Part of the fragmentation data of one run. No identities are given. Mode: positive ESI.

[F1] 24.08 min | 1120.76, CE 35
mass <- c(416.44, 488.52, 647.43, 665.47, 666.46, 835.12, 860.61, 871.67, 876.56, 892.66, 893.57, 894.82, 955.96, 970.11, 1009.34, 1044.51, 1045.92, 1064.06, 1084.67, 1085.59, 1101.54, 1102.48)
I <- c(7, 5, 5, 29, 40, 9, 6, 5, 5, 8, 9, 10, 9, 7, 5, 49, 5, 5, 26, 8, 13, 100)

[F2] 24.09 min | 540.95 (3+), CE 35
mass <- c(404.96, 456.25, 482.46, 491.41, 492.28, 497.89, 509.65, 525.66, 680.09, 736.35, 737.11, 738.02)
I <- c(5, 5, 4, 19, 5, 8, 11, 10, 7, 97, 100, 8)

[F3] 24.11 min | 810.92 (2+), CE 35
mass <- c(665.89, 666.61, 679.83, 680.58, 681.40, 722.61, 727.60, 728.42, 736.61, 737.57, 788.09, 792.86, 793.57, 994.50, 1065.52, 1164.57, 1165.55, 1166.60, 1221.57, 1222.63)
I <- c(10, 12, 37, 34, 5, 17, 4, 4, 100, 19, 20, 4, 9, 4, 10, 21, 12, 5, 10, 6)

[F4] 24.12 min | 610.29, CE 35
mass <- c(195.01, 236.24, 365.31, 368.21, 397.24, 398.34, 436.32, 448.27, 449.25, 450.30, 577.30, 578.32)
I <- c(14, 8, 12, 10, 100, 22, 12, 84, 26, 5, 23, 7)

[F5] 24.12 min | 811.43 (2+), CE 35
mass <- c(666.04, 679.87, 680.55, 681.52, 722.40, 723.11, 727.78, 736.62, 737.57, 788.06, 788.93, 793.74, 994.53, 1065.63, 1066.55, 1164.56, 1165.59, 1221.60, 1222.64)
I <- c(19, 28, 33, 5, 10, 7, 5, 100, 21, 15, 6, 11, 7, 8, 5, 17, 10, 10, 6)

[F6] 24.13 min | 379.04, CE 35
mass <- c(310.01, 311.06, 311.99)
I <- c(100, 13, 28)

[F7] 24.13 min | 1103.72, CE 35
mass <- c(339.23, 485.35, 486.31, 504.27, 607.41, 608.54, 632.38, 647.30, 648.40, 665.30, 666.35, 667.39, 745.43, 834.45, 892.38, 893.31, 1043.55, 1044.50, 1045.53, 1083.65, 1084.63, 1085.52)
I <- c(7, 12, 8, 4, 10, 6, 6, 21, 7, 100, 34, 7, 6, 6, 11, 5, 44, 19, 8, 20, 13, 5)

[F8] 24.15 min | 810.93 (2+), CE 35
mass <- c(665.87, 666.58, 679.88, 680.55, 722.36, 723.14, 727.70, 736.34, 737.06, 738.05, 788.27, 789.11, 793.72, 794.49, 994.57, 995.52, 1065.43, 1066.63, 1164.55, 1165.57, 1221.60, 1222.65)
I <- c(16, 21, 59, 54, 20, 24, 10, 100, 93, 6, 19, 8, 10, 9, 7, 6, 17, 7, 32, 20, 17, 13)

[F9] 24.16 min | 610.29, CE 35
mass <- c(195.10, 236.16, 365.20, 366.23, 368.30, 396.43, 397.30, 398.29, 436.36, 448.28, 449.31, 450.37, 577.31, 578.36, 591.48, 592.32)
I <- c(15, 8, 16, 7, 9, 6, 97, 32, 16, 100, 22, 5, 23, 8, 4, 5)

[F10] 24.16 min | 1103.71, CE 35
mass <- c(339.23, 391.38, 485.38, 486.35, 504.22, 514.28, 607.24, 632.33, 647.33, 648.40, 665.31, 666.37, 667.43, 834.23, 891.56, 892.47, 893.39, 1043.49, 1044.45, 1045.49, 1083.73, 1084.67)
I <- c(5, 5, 14, 8, 5, 4, 7, 5, 18, 10, 100, 37, 6, 6, 4, 11, 5, 31, 18, 6, 21, 14)

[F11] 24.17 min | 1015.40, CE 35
mass <- c(577.33, 595.33, 613.34, 630.88, 741.16, 742.13, 758.71, 759.34, 769.36, 770.33, 787.11, 788.30, 803.24, 804.32, 805.26, 823.14, 961.26, 962.31, 978.96, 979.62, 980.38, 997.22)
I <- c(8, 12, 16, 14, 38, 6, 10, 16, 26, 9, 100, 32, 13, 19, 28, 45, 27, 11, 74, 19, 23, 20)

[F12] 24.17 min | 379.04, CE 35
mass <- c(310.06, 311.00, 312.05)
I <- c(100, 14, 28)

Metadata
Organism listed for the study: Solanum melongena
Mass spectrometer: LTQ-FT (Thermo Fisher Scientific)
Sample: cultivar: Senryounigou; tissue: peel of fruit; organism: Solanum melongena
Study: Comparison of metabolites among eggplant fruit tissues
